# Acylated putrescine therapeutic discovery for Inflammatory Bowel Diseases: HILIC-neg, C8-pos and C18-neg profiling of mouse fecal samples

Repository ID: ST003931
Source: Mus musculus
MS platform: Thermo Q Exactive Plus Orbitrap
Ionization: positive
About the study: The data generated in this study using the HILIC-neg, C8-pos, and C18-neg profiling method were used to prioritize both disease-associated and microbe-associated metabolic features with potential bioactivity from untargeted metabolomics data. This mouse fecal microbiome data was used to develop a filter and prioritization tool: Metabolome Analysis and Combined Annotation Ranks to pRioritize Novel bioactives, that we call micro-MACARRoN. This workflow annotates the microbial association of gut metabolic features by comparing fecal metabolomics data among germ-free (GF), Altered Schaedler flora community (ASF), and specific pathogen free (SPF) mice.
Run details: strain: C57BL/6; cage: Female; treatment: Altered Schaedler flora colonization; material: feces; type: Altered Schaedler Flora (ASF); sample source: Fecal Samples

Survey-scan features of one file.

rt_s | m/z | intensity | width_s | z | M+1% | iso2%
217 | 377.135 | 2.8e5 | 2 | - | - | -
217 | 355.154 | 4.4e5 | 3 | 1 | 24 | -
217 | 256.190 | 3.1e5 | 4 | - | - | -
217 | 597.287 | 6.0e5 | 3 | 1 | 31 | 11
217 | 533.299 | 2.4e5 | 2 | - | - | -
217 | 434.274 | 2.3e5 | 4 | - | - | -
218 | 401.337 | 4.9e5 | 3 | 1 | 26 | -
218 | 525.387 | 2.6e5 | 3 | - | - | -
218 | 482.293 | 9.0e5 | 2 | 1 | 32 | -
218 | 500.304 | 8.8e5 | 2 | - | - | -
218 | 515.314 | 8.0e5 | 3 | - | - | -
218 | 501.306 | 5.9e5 | 2 | 1 | 24 | -
218 | 522.286 | 3.4e5 | 3 | - | - | -
218 | 318.275 | 3.1e5 | 3 | - | - | -
218 | 471.379 | 2.5e5 | 3 | - | - | -
218 | 277.143 | 2.2e5 | 5 | - | - | -
218 | 544.369 | 1.3e6 | 3 | 1 | 33 | 6
218 | 298.178 | 2.9e5 | 3 | - | - | -
218 | 243.195 | 8.9e5 | 3 | 1 | 15 | -
218 | 563.289 | 8.9e5 | 4 | 1 | 38 | -
218 | 378.212 | 8.5e5 | 5 | 1 | 19 | -
218 | 689.346 | 2.9e5 | 3 | 1 | 48 | -
218 | 510.272 | 2.8e5 | 3 | 1 | 41 | -
218 | 279.093 | 2.7e5 | 3 | - | - | -
219 | 588.395 | 8.9e5 | 3 | 1 | 28 | -
219 | 234.185 | 3.6e5 | 3 | - | - | -
219 | 537.320 | 3.5e5 | 3 | 1 | 57 | -
219 | 585.271 | 3.3e5 | 4 | 1 | 36 | -
219 | 487.287 | 5.7e5 | 3 | 1 | 22 | -
219 | 333.263 | 2.5e5 | 2 | - | - | -
219 | 355.245 | 5.6e5 | 3 | 1 | 19 | -
220 | 632.421 | 6.5e5 | 3 | 1 | 28 | -
220 | 383.242 | 5.1e5 | 4 | 1 | 25 | -
220 | 392.210 | 3.5e5 | 10 | - | - | -
220 | 534.255 | 2.9e5 | 6 | 1 | 33 | -
220 | 450.306 | 2.8e5 | 4 | - | - | -
220 | 455.261 | 2.7e5 | 3 | - | - | -
220 | 230.211 | 3.4e5 | 3 | - | - | -
220 | 546.274 | 2.6e5 | 3 | 1 | 30 | -
220 | 414.248 | 2.2e5 | 5 | - | - | -
220 | 559.349 | 2.2e5 | 4 | - | - | -
220 | 316.248 | 8.5e5 | 3 | 1 | 19 | -
220 | 308.222 | 5.0e5 | 3 | 1 | 19 | -
220 | 348.214 | 3.9e5 | 3 | 1 | 19 | -
220 | 340.248 | 3.7e5 | 4 | - | - | -
220 | 676.447 | 3.6e5 | 3 | 1 | 38 | -
221 | 298.199 | 1.0e6 | 3 | 1 | 18 | -
221 | 251.000 | 9.1e5 | 3 | - | - | -
221 | 252.997 | 6.0e5 | 3 | - | - | -
221 | 512.343 | 3.5e5 | 4 | 1 | 29 | -
221 | 529.314 | 6.1e5 | 5 | 1 | 39 | -
221 | 353.230 | 4.5e5 | 6 | 1 | 20 | -
221 | 386.253 | 1.1e6 | 3 | 1 | 26 | -
221 | 528.338 | 4.5e5 | 5 | 1 | 19 | -
221 | 348.274 | 2.9e5 | 5 | - | - | -
221 | 471.309 | 2.5e5 | 17 | - | - | -
221 | 371.240 | 2.4e5 | 5 | - | - | -
222 | 328.248 | 2.8e5 | 3 | - | - | -
222 | 527.298 | 2.4e5 | 6 | 1 | 38 | -
222 | 572.366 | 2.3e5 | 3 | - | - | -
222 | 264.157 | 2.3e5 | 6 | - | - | -
222 | 587.287 | 2.3e5 | 8 | - | - | -
222 | 279.216 | 2.8e5 | 4 | - | - | -
222 | 542.283 | 1.1e6 | 4 | - | - | -
222 | 343.188 | 2.2e5 | 3 | - | - | -
222 | 377.280 | 7.3e5 | 4 | 1 | 27 | -
223 | 416.300 | 2.9e5 | 4 | 1 | 35 | -
223 | 390.357 | 2.6e5 | 9 | - | - | -
223 | 280.188 | 1.0e6 | 3 | 1 | 15 | -
223 | 519.314 | 7.0e5 | 3 | 1 | 25 | -
223 | 543.288 | 3.7e5 | 4 | - | - | -
223 | 417.273 | 3.6e5 | 3 | - | - | -
223 | 375.227 | 3.6e5 | 5 | - | - | -
223 | 497.331 | 2.2e5 | 4 | - | - | -
223 | 615.338 | 4.6e5 | 4 | 1 | 42 | -
224 | 395.290 | 1.3e6 | 3 | 1 | 24 | -
224 | 401.277 | 5.7e5 | 3 | - | - | -
224 | 434.325 | 4.3e5 | 3 | 1 | 34 | -
224 | 611.283 | 2.8e5 | 3 | 1 | 48 | -
224 | 573.327 | 2.7e5 | 5 | - | - | -
224 | 619.310 | 5.4e5 | 3 | 1 | 36 | -
224 | 249.206 | 2.3e5 | 4 | - | - | -
224 | 561.266 | 6.5e5 | 6 | - | - | -
224 | 339.178 | 3.7e5 | 2 | - | - | -
224 | 241.180 | 2.9e5 | 13 | - | - | -
224 | 622.233 | 5.1e5 | 8 | - | - | -
224 | 513.298 | 4.6e5 | 3 | - | - | -
224 | 553.293 | 4.5e5 | 3 | 1 | 27 | -
224 | 548.324 | 4.0e5 | 4 | - | - | -
224 | 273.206 | 2.9e5 | 5 | - | - | -
224 | 399.181 | 2.8e5 | 3 | - | - | -
225 | 240.196 | 9.9e5 | 4 | 1 | 16 | -
225 | 242.175 | 7.9e5 | 9 | 1 | 15 | -
225 | 235.169 | 3.8e5 | 6 | - | - | -
225 | 814.899 | 3.6e5 | 3 | - | - | -
225 | 434.256 | 2.5e5 | 3 | - | - | -
225 | 557.254 | 2.3e5 | 5 | - | - | -
225 | 1094.526 | 2.2e5 | 3 | 2 | 96 | -
225 | 602.411 | 1.1e6 | 3 | 1 | 43 | -
225 | 553.338 | 8.1e5 | 6 | 1 | 41 | -
